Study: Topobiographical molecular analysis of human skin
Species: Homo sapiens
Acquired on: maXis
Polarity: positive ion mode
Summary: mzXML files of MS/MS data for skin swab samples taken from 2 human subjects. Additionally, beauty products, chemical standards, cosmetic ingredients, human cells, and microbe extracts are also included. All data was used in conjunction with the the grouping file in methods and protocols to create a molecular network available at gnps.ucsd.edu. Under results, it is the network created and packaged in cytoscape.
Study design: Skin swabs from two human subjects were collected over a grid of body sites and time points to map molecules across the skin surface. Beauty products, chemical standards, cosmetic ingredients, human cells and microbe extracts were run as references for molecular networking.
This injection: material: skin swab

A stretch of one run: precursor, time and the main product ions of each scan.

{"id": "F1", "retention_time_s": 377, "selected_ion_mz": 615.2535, "peaks": [[337.103, 1000], [338.107, 275], [301.140, 146], [335.218, 71], [302.144, 38], [336.223, 36], [337.235, 36]]}

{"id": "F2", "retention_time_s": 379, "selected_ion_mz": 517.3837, "peaks": [[517.383, 1000], [515.368, 240], [481.344, 164], [497.337, 114], [245.141, 109], [227.124, 93], [384.198, 93], [305.184, 78], [464.699, 76], [201.145, 71], [107.085, 68], [133.084, 68], [246.137, 66], [446.730, 66], [177.114, 63], [215.123, 63], [385.219, 61], [503.321, 61], [305.156, 58], [309.198, 56], [326.195, 56], [363.213, 56], [125.095, 53], [137.093, 53], [146.091, 53], [175.155, 53], [219.160, 53], [228.133, 53]]}

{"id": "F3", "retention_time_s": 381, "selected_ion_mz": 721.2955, "peaks": [[379.151, 1000], [365.134, 686], [380.151, 299], [366.138, 208], [381.109, 72], [353.203, 68], [705.464, 59], [322.140, 57], [119.085, 55], [335.186, 55], [300.151, 51], [717.422, 51], [468.728, 49], [504.232, 49], [129.071, 47], [201.123, 47], [267.225, 47], [316.219, 47], [397.225, 47], [109.103, 45], [123.079, 45], [184.073, 45], [243.096, 45], [275.125, 45], [359.218, 45], [380.024, 45], [141.074, 44], [162.100, 44]]}

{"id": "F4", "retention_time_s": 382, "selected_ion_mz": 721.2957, "peaks": [[365.135, 1000], [379.150, 951], [380.154, 335], [366.136, 288], [381.113, 88], [719.479, 76], [705.485, 70], [291.197, 63], [119.052, 61], [159.099, 59], [706.464, 59], [719.416, 59], [705.633, 57], [121.066, 51], [206.127, 51], [165.088, 49], [312.974, 49], [688.751, 49], [690.275, 49], [273.169, 47], [321.198, 47], [539.322, 47], [175.111, 45], [177.092, 45], [403.203, 45], [415.268, 45], [119.083, 43], [177.132, 43]]}

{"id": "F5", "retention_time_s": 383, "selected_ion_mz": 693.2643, "peaks": [[379.151, 1000], [337.104, 602], [380.158, 387], [381.164, 294], [338.105, 168], [119.051, 100], [538.768, 97], [691.498, 97], [538.330, 93], [484.281, 90], [179.109, 86], [212.118, 86], [319.212, 86], [381.114, 86], [370.293, 82], [675.407, 82], [690.992, 82], [119.085, 79], [127.075, 79], [160.046, 79], [184.986, 79], [187.093, 79], [233.132, 79], [300.913, 79], [339.100, 79], [365.112, 79], [413.249, 79], [482.196, 79]]}

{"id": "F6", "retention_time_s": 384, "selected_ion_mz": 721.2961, "peaks": [[379.149, 1000], [365.134, 535], [380.156, 193], [705.474, 139], [366.134, 127], [718.521, 78], [706.489, 74], [381.109, 52], [177.091, 51], [267.167, 51], [133.086, 49], [381.148, 49], [142.079, 47], [364.182, 46], [367.138, 46], [379.280, 46], [317.202, 44], [381.304, 44], [718.397, 44], [211.100, 42], [379.246, 42], [421.269, 42], [105.034, 41], [161.091, 41], [171.067, 41], [177.130, 41], [229.146, 41], [247.206, 41]]}

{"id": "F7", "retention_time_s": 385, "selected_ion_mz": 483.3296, "peaks": [[295.226, 1000], [277.215, 355], [296.230, 221], [278.217, 58], [171.103, 50], [259.206, 35], [279.220, 32], [447.315, 32]]}

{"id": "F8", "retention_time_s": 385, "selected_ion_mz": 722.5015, "peaks": [[379.151, 1000], [365.135, 570], [722.499, 379], [380.153, 232], [366.140, 129], [705.469, 125], [184.073, 64], [381.105, 61], [381.161, 54], [401.891, 52], [525.287, 47], [338.046, 46], [383.110, 44], [475.233, 44], [107.050, 42], [325.198, 42], [351.248, 42], [463.256, 42], [224.743, 41], [375.248, 41], [685.458, 41], [201.159, 39], [219.101, 39], [265.159, 39], [705.425, 39], [141.111, 37], [196.082, 37], [238.061, 37]]}

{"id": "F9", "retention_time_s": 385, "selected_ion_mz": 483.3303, "peaks": [[295.226, 1000], [277.216, 615], [296.228, 231], [278.216, 113], [466.350, 74], [151.111, 69], [133.101, 67], [359.205, 67], [109.101, 64], [137.095, 60], [297.230, 60], [217.146, 57], [183.135, 51], [143.105, 49], [241.218, 49], [119.085, 48], [171.105, 48], [247.161, 48], [97.098, 46], [449.276, 46], [117.986, 42], [121.068, 42], [191.175, 42], [218.202, 42], [121.100, 41], [141.114, 41], [149.057, 41], [159.127, 41]]}

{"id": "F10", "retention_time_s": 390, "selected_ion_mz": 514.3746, "peaks": [[514.374, 1000], [505.862, 951], [506.362, 291], [512.831, 242], [339.286, 235], [512.325, 221], [340.297, 218], [124.080, 154], [506.867, 147], [414.765, 137], [127.075, 133], [477.355, 133], [508.343, 133], [493.284, 123], [498.346, 119], [463.255, 116], [512.404, 112], [227.124, 109], [229.151, 102], [415.261, 102], [497.346, 102], [173.020, 98], [177.111, 98], [230.155, 95], [265.169, 95], [342.761, 95], [493.366, 95], [261.208, 91]]}

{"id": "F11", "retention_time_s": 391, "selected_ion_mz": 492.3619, "peaks": [[483.850, 1000], [492.362, 762], [484.353, 355], [486.323, 277], [486.830, 265], [484.850, 157], [490.363, 157], [384.245, 139], [490.817, 126], [393.751, 123], [490.311, 120], [339.293, 117], [277.214, 111], [459.383, 105], [133.082, 102], [177.111, 102], [457.364, 99], [475.388, 99], [489.309, 99], [165.128, 96], [295.231, 96], [183.205, 93], [221.147, 93], [120.090, 87], [367.750, 87], [489.372, 87], [127.147, 84], [187.145, 84]]}

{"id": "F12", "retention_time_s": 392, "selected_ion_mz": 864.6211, "peaks": [[864.622, 1000], [848.583, 67], [847.594, 60], [353.210, 51], [131.071, 49], [192.979, 49], [397.243, 49], [612.313, 49], [453.805, 47], [712.398, 47], [113.058, 45], [255.170, 45], [348.028, 45], [97.065, 44], [196.963, 44], [663.795, 44], [849.594, 44], [858.967, 44], [137.055, 42], [169.143, 42], [177.114, 42], [241.030, 42], [255.129, 42], [465.269, 42], [558.343, 42], [657.321, 42], [737.254, 42], [155.087, 40]]}

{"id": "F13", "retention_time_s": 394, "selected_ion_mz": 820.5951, "peaks": [[820.599, 1000], [803.573, 158], [397.244, 134], [805.586, 127], [301.275, 123], [447.365, 116], [751.509, 92], [818.590, 86], [123.080, 82], [203.127, 82], [221.142, 82], [321.291, 82], [326.181, 82], [365.133, 82], [399.248, 82], [462.251, 82], [544.190, 82], [633.293, 82], [151.075, 79], [219.119, 79], [221.110, 79], [415.296, 79], [457.237, 79], [212.121, 75], [235.128, 75], [278.127, 75], [310.265, 75], [399.220, 75]]}

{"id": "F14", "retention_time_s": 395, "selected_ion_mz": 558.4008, "peaks": [[558.403, 1000], [549.888, 407], [552.366, 161], [163.075, 137], [550.392, 107], [552.867, 99], [461.260, 85], [550.891, 80], [528.383, 67], [458.804, 61], [133.086, 51], [553.372, 51], [555.399, 51], [289.160, 49], [507.370, 49], [541.342, 45], [469.748, 44], [540.403, 40], [134.090, 39], [245.137, 39], [505.304, 39], [538.344, 39], [415.272, 37], [476.403, 37], [549.160, 37], [417.238, 36], [471.828, 36], [521.339, 36]]}

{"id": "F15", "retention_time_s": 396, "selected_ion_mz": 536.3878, "peaks": [[536.389, 1000], [527.878, 318], [528.372, 281], [133.086, 164], [530.352, 161], [528.876, 87], [436.772, 80], [531.357, 64], [505.853, 58], [507.366, 49], [508.343, 48], [437.279, 47], [530.856, 47], [533.313, 45], [320.751, 44], [315.294, 40], [177.110, 38], [533.390, 38], [229.152, 36], [430.810, 34], [102.066, 33], [215.181, 33], [239.148, 33], [371.718, 33], [522.352, 33], [261.108, 31], [287.172, 31], [428.255, 31]]}

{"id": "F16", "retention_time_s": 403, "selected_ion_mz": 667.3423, "peaks": [[365.135, 1000], [664.468, 756], [663.465, 435], [325.199, 406], [665.469, 263], [366.138, 168], [326.201, 118]]}

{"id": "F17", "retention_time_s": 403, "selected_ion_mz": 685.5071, "peaks": [[685.509, 1000], [133.085, 395], [177.111, 395], [503.307, 392], [221.138, 306], [353.218, 251], [315.291, 235], [309.187, 203], [277.214, 187], [271.260, 162], [227.231, 149], [161.117, 137], [397.247, 132], [341.174, 127], [415.250, 122], [359.315, 109], [295.223, 99], [265.168, 94], [459.278, 94], [113.129, 91], [222.147, 91], [441.247, 91], [641.492, 91], [325.199, 89], [316.288, 86], [504.301, 86], [183.209, 84], [683.428, 84]]}

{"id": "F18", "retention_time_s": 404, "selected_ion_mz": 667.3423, "peaks": [[365.134, 1000], [664.470, 761], [325.197, 653], [663.465, 354], [665.469, 270], [366.137, 235], [326.200, 158], [367.208, 34]]}

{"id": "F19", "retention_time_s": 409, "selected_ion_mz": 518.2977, "peaks": [[321.173, 1000], [322.173, 532], [177.089, 410], [233.120, 348], [189.096, 263], [103.017, 198], [145.068, 184], [147.046, 171], [323.175, 171], [516.357, 157], [309.136, 154], [178.088, 150], [147.081, 140], [377.196, 109], [208.147, 102], [399.276, 102], [515.383, 102], [221.080, 99], [483.265, 96], [514.796, 96], [233.084, 92], [277.218, 92], [249.188, 89], [279.131, 85], [105.070, 82], [235.138, 82], [267.225, 82], [307.136, 78]]}

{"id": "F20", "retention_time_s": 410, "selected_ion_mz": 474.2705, "peaks": [[277.146, 1000], [377.326, 170], [189.093, 144], [235.097, 113], [278.151, 94], [378.323, 94], [166.090, 92], [195.124, 82], [147.047, 72], [171.117, 72], [190.099, 65], [271.274, 63], [133.084, 58], [179.146, 53], [301.714, 48], [363.231, 48], [327.219, 46], [368.202, 46], [123.117, 43], [141.095, 43], [163.109, 43], [362.216, 43], [111.112, 41], [149.059, 41], [163.074, 41], [177.111, 41], [223.077, 41], [279.209, 41]]}

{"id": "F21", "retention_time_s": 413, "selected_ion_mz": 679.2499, "peaks": [[365.136, 1000], [337.104, 656], [366.138, 338], [338.106, 147], [677.473, 49], [165.088, 43], [367.152, 43], [137.130, 37], [135.119, 32], [677.354, 32], [171.117, 31], [676.461, 31], [233.072, 30]]}

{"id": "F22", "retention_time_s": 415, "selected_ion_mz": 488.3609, "peaks": [[488.363, 1000], [296.232, 77], [309.242, 40], [278.221, 37], [109.951, 33], [167.120, 33], [297.238, 32], [469.331, 31], [173.120, 30], [375.280, 30], [107.086, 28], [121.028, 28], [163.076, 28], [189.089, 27], [207.136, 27], [485.774, 27], [172.117, 26], [338.043, 26], [348.110, 26], [354.179, 26], [407.863, 26], [453.328, 26], [109.098, 25], [149.129, 25], [181.118, 25], [186.938, 25], [228.184, 25], [251.125, 25]]}

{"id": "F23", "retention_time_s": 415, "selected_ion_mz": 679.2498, "peaks": [[365.135, 1000], [337.103, 577], [366.139, 329], [677.471, 85], [338.107, 76], [105.070, 53], [227.122, 49], [677.389, 48], [518.437, 47], [493.359, 46], [355.278, 43], [493.330, 42], [234.196, 36], [643.919, 35], [401.221, 33], [367.140, 32], [448.307, 32], [147.123, 31], [372.239, 31], [500.462, 31]]}

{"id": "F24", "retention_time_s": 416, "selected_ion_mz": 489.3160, "peaks": [[489.317, 1000], [487.358, 941], [133.102, 76], [177.134, 71], [189.056, 66], [219.136, 66], [266.293, 64], [179.108, 61], [95.081, 59], [106.039, 59], [183.117, 59], [291.163, 59], [293.214, 59], [371.258, 59], [275.204, 57], [299.146, 57], [338.047, 57], [357.216, 57], [99.044, 54], [109.069, 54], [119.094, 54], [205.123, 54], [247.092, 54], [361.199, 54], [425.118, 54], [439.369, 54], [452.324, 54], [108.092, 52]]}

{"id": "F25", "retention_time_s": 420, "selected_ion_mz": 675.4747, "peaks": [[365.135, 1000], [337.104, 512], [366.135, 192], [675.476, 189], [163.074, 67], [338.106, 55], [141.114, 42], [149.057, 41], [133.083, 39], [421.237, 39], [227.128, 38], [666.958, 37], [249.090, 33], [147.114, 31], [365.221, 31]]}

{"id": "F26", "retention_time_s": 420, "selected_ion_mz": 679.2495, "peaks": [[365.135, 1000], [337.103, 396], [366.138, 258], [338.108, 89], [675.977, 47], [367.147, 45], [669.434, 38], [669.936, 32], [267.163, 31]]}

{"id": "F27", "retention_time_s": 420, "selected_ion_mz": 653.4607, "peaks": [[337.104, 1000], [653.462, 482], [338.106, 328], [365.135, 173], [645.448, 78], [133.084, 62], [163.077, 59], [377.218, 57], [283.172, 54], [339.210, 53], [177.109, 46], [644.953, 46], [339.111, 41], [243.155, 37], [651.433, 37], [102.062, 36], [163.149, 36], [355.289, 36], [618.491, 36], [115.080, 34], [123.084, 34], [153.086, 34], [265.154, 34], [359.063, 34], [645.499, 34], [213.171, 33], [295.230, 33], [512.273, 33]]}

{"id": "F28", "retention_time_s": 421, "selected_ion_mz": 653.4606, "peaks": [[337.103, 1000], [653.461, 434], [338.106, 313], [365.136, 161], [644.956, 58], [483.366, 54], [570.456, 44], [339.112, 42], [311.248, 36], [366.140, 36], [650.427, 34], [397.316, 33], [575.409, 32], [133.084, 31], [341.223, 30]]}

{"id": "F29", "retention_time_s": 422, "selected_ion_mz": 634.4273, "peaks": [[634.431, 1000], [631.448, 997], [631.949, 851], [632.453, 512], [631.239, 459], [338.107, 357], [337.107, 316], [632.247, 211], [630.240, 178], [625.420, 152], [261.105, 143], [622.935, 140], [263.116, 132], [631.362, 126], [262.117, 117], [303.227, 117], [443.351, 117], [366.137, 105], [365.135, 99], [553.454, 94], [631.828, 91], [510.205, 88], [513.376, 88], [289.241, 82], [601.945, 82], [613.758, 82], [413.293, 79], [545.267, 79]]}

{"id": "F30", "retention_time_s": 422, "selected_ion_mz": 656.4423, "peaks": [[365.134, 1000], [575.414, 477], [656.446, 316], [653.474, 220], [653.966, 194], [644.941, 188], [366.140, 184], [483.364, 181], [338.108, 155], [339.114, 151], [639.443, 135], [147.119, 132], [654.444, 122], [143.102, 118], [576.416, 118], [311.258, 109], [133.103, 105], [575.345, 102], [199.129, 99], [313.191, 99], [621.379, 95], [319.220, 92], [453.339, 92], [469.334, 92], [146.103, 89], [159.117, 89], [257.140, 86], [113.135, 82]]}

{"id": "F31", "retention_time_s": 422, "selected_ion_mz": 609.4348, "peaks": [[609.437, 1000], [163.075, 456], [395.365, 328], [221.117, 227], [133.085, 140], [531.389, 136], [601.427, 123], [600.926, 117], [396.373, 114], [603.897, 114], [164.079, 97], [177.111, 89], [267.153, 78], [105.033, 75], [117.089, 71], [369.135, 64], [527.429, 64], [532.395, 61], [603.405, 61], [411.361, 57], [601.928, 55], [601.351, 52], [607.240, 46], [265.138, 44], [607.382, 44], [131.064, 43], [334.284, 41], [370.133, 41]]}

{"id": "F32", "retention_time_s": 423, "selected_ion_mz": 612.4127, "peaks": [[609.937, 1000], [612.416, 932], [609.432, 778], [395.365, 501], [610.439, 406], [133.084, 281], [531.383, 215], [396.370, 182], [600.924, 174], [325.190, 147], [177.113, 143], [365.135, 141], [601.421, 130], [603.404, 110], [603.909, 105], [163.073, 79], [337.104, 79], [316.116, 73], [471.266, 73], [267.170, 68], [419.232, 68], [610.595, 68], [107.087, 66], [166.092, 64], [102.070, 62], [118.096, 62], [456.269, 62], [119.083, 59]]}

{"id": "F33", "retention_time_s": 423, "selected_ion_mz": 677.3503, "peaks": [[365.135, 1000], [337.104, 509], [677.352, 467], [366.138, 220], [338.107, 106], [557.397, 97], [163.079, 56], [558.406, 52], [639.458, 51], [339.110, 47], [105.032, 46], [575.424, 44], [307.198, 43], [239.085, 41], [229.152, 35], [576.428, 35], [269.156, 33], [623.450, 33], [659.453, 33], [183.082, 32], [198.117, 32], [209.149, 32], [639.418, 32], [195.059, 31], [414.211, 31], [673.507, 31]]}

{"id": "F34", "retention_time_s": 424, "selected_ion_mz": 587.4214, "peaks": [[587.423, 1000], [578.912, 287], [581.395, 146], [579.414, 111], [133.085, 90], [177.114, 81], [377.215, 49], [124.079, 41], [581.888, 41], [311.251, 40], [585.405, 38], [579.902, 34], [479.230, 32], [286.295, 31], [102.068, 30], [457.303, 30], [584.458, 29], [585.443, 29], [585.478, 29], [262.125, 28], [492.263, 28], [505.447, 28], [257.134, 27], [270.168, 27], [469.361, 27], [481.298, 27], [584.350, 27], [201.171, 26]]}

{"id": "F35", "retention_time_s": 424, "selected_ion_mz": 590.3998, "peaks": [[590.402, 1000], [587.422, 915], [587.924, 809], [588.428, 552], [337.102, 399], [578.908, 274], [581.389, 165], [579.410, 146], [144.076, 132], [480.792, 120], [338.111, 118], [334.190, 97], [399.264, 87], [311.253, 85], [371.040, 85], [123.069, 83], [579.908, 83], [365.139, 80], [421.240, 78], [587.787, 78], [243.124, 75], [411.362, 75], [436.735, 73], [155.098, 71], [588.378, 71], [166.088, 66], [353.223, 66], [370.228, 66]]}

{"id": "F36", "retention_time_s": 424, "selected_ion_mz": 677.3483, "peaks": [[365.135, 1000], [337.102, 540], [677.353, 169], [366.142, 113], [338.107, 94], [557.397, 82], [194.161, 45], [315.126, 38], [306.693, 36], [211.066, 35], [163.074, 33], [233.160, 33], [291.208, 33], [415.872, 33], [119.098, 31], [184.081, 30]]}

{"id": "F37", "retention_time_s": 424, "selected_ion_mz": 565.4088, "peaks": [[565.411, 1000], [556.895, 194], [557.399, 121], [559.378, 81], [558.409, 47], [563.347, 38], [559.870, 35], [117.092, 31], [265.165, 27], [102.070, 26], [124.080, 26], [548.380, 25], [557.901, 23], [107.083, 22], [133.084, 22], [283.160, 21], [459.300, 21], [134.088, 20], [221.135, 20], [177.108, 19], [325.197, 19], [551.393, 19], [377.211, 17], [200.069, 16], [523.343, 16], [317.245, 16]]}

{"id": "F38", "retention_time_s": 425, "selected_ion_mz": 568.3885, "peaks": [[565.409, 1000], [565.911, 814], [568.389, 711], [557.396, 351], [566.415, 327], [556.897, 255], [559.377, 238], [557.898, 178], [133.086, 157], [559.875, 114], [560.371, 77], [232.126, 58], [177.113, 56], [377.216, 52], [265.162, 46], [199.125, 43], [560.882, 42], [222.154, 41], [276.153, 41], [365.133, 41], [117.096, 39], [350.767, 39], [426.274, 39], [102.068, 38], [144.074, 38], [330.739, 38], [394.286, 37], [517.352, 37]]}

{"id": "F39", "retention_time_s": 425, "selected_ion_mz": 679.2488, "peaks": [[365.136, 1000], [337.103, 514], [366.139, 177], [338.107, 113], [367.144, 37]]}

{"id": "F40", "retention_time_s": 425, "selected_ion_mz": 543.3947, "peaks": [[543.396, 1000], [534.882, 325], [535.384, 174], [537.358, 109], [133.085, 103], [535.887, 84], [337.100, 43], [377.211, 40], [537.864, 40], [436.781, 39], [525.381, 38], [102.066, 36], [265.161, 34], [177.112, 30], [333.189, 30], [492.360, 30], [428.253, 29], [199.125, 28], [245.139, 28], [437.232, 25], [221.132, 24], [306.763, 24], [526.374, 24], [320.187, 21], [144.075, 20], [305.153, 20], [400.222, 20], [428.755, 20]]}

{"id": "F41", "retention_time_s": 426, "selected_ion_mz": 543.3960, "peaks": [[543.397, 1000], [534.883, 340], [535.384, 230], [537.358, 187], [133.084, 75], [535.889, 62], [512.866, 43], [232.130, 43], [333.191, 38], [537.863, 33], [124.079, 31], [540.440, 30], [177.111, 29], [221.140, 27], [436.768, 24], [337.104, 22], [526.359, 22], [536.383, 22], [117.090, 21], [467.342, 20], [525.387, 20], [526.873, 20], [239.156, 19], [394.310, 19], [463.324, 19], [507.332, 19], [309.189, 18], [509.996, 18]]}

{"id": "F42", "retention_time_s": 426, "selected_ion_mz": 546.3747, "peaks": [[543.900, 1000], [546.377, 916], [543.397, 848], [544.399, 495], [535.384, 402], [534.881, 332], [133.085, 256], [535.890, 214], [537.358, 195], [537.863, 135], [377.213, 97], [526.387, 79], [536.405, 79], [177.114, 73], [525.289, 73], [286.283, 67], [437.281, 67], [333.184, 65], [436.774, 65], [543.960, 63], [371.779, 62], [338.105, 55], [450.769, 55], [155.101, 51], [199.150, 51], [330.231, 51], [243.153, 50], [253.145, 50]]}

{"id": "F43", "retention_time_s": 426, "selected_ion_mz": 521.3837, "peaks": [[521.384, 1000], [512.871, 583], [513.370, 302], [133.087, 133], [513.874, 131], [515.350, 101], [330.238, 67], [514.377, 67], [515.843, 56], [177.111, 52], [414.753, 49], [371.783, 45], [124.082, 43], [102.068, 38], [147.097, 34], [243.143, 34], [117.093, 32], [320.166, 31], [362.235, 31], [415.807, 31], [505.359, 31], [233.187, 30], [261.128, 29], [295.708, 29]]}

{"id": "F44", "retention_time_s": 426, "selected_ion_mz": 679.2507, "peaks": [[365.134, 1000], [337.103, 520], [366.140, 201], [338.108, 113], [677.407, 53], [667.376, 33]]}

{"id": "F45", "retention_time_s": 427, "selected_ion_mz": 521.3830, "peaks": [[521.385, 1000], [512.872, 469], [513.373, 380], [513.873, 159], [515.347, 155], [515.853, 94], [133.085, 93], [414.760, 64], [514.367, 54], [516.342, 48], [417.232, 36], [285.278, 34], [504.355, 33], [177.111, 31], [377.216, 28], [481.262, 25], [504.864, 24], [519.309, 24], [276.156, 23], [333.189, 21], [371.786, 20], [490.860, 20], [353.214, 18], [407.253, 18], [518.312, 18], [519.356, 18], [232.126, 18], [415.266, 18]]}

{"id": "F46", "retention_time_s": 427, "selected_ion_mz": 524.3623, "peaks": [[524.364, 1000], [521.886, 737], [521.383, 710], [513.374, 431], [512.868, 412], [522.387, 363], [515.348, 336], [513.874, 234], [515.848, 218], [133.084, 159], [333.188, 134], [177.112, 106], [516.347, 105], [504.862, 81], [421.239, 74], [377.221, 66], [124.079, 60], [211.132, 60], [371.787, 60], [285.285, 59], [415.260, 59], [509.406, 57], [254.146, 54], [514.374, 50], [329.306, 47], [522.093, 47], [391.343, 46], [509.371, 45]]}

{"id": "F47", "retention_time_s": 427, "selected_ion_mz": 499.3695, "peaks": [[499.372, 1000], [490.857, 533], [491.358, 317], [493.337, 203], [491.857, 150], [133.085, 95], [493.836, 74], [285.280, 71], [392.751, 64], [497.357, 63], [177.110, 60], [393.243, 54], [395.723, 53], [221.138, 48], [377.219, 45], [339.708, 41], [230.161, 35], [262.114, 32], [102.066, 28], [254.149, 28], [210.114, 26], [295.697, 26], [330.235, 26], [364.725, 26], [265.172, 25], [333.186, 25], [305.747, 24], [311.220, 24]]}

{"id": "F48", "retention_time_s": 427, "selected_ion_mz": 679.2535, "peaks": [[365.135, 1000], [337.104, 643], [366.138, 227], [338.108, 134], [339.109, 60], [367.150, 53], [677.429, 52], [677.239, 37]]}

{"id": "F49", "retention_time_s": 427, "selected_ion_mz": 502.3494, "peaks": [[499.372, 1000], [490.857, 841], [499.872, 785], [491.359, 742], [502.350, 683], [493.336, 644], [493.839, 366], [500.376, 331], [491.861, 288], [133.085, 161], [177.112, 111], [210.115, 104], [393.245, 93], [494.342, 87], [395.224, 85], [188.103, 78], [492.368, 75], [429.277, 69], [406.243, 67], [285.277, 66], [243.149, 60], [276.155, 59], [395.725, 59], [421.189, 57], [482.844, 57], [329.302, 56], [102.065, 55], [197.226, 55]]}

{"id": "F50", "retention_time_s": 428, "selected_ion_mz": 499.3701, "peaks": [[499.372, 1000], [490.858, 608], [491.359, 431], [493.336, 198], [493.835, 169], [491.858, 104], [133.086, 90], [177.111, 57], [395.222, 50], [492.362, 42], [492.860, 37], [221.134, 32], [371.784, 31], [285.275, 29], [295.688, 29], [494.338, 25], [377.210, 24], [393.254, 23], [241.246, 23], [276.151, 22], [333.188, 22], [384.234, 22], [482.344, 22], [317.698, 22], [117.093, 21], [155.110, 18]]}

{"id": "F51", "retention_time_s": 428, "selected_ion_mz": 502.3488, "peaks": [[499.372, 1000], [490.858, 945], [502.350, 889], [499.871, 740], [491.359, 709], [500.373, 618], [493.335, 510], [493.837, 290], [491.858, 283], [494.337, 179], [177.113, 163], [254.137, 131], [492.358, 128], [133.084, 108], [421.193, 92], [221.135, 91], [392.752, 89], [377.220, 86], [333.183, 83], [102.065, 80], [384.230, 79], [393.244, 79], [395.743, 79], [384.734, 72], [494.844, 68], [243.150, 66], [285.277, 66], [439.204, 66]]}
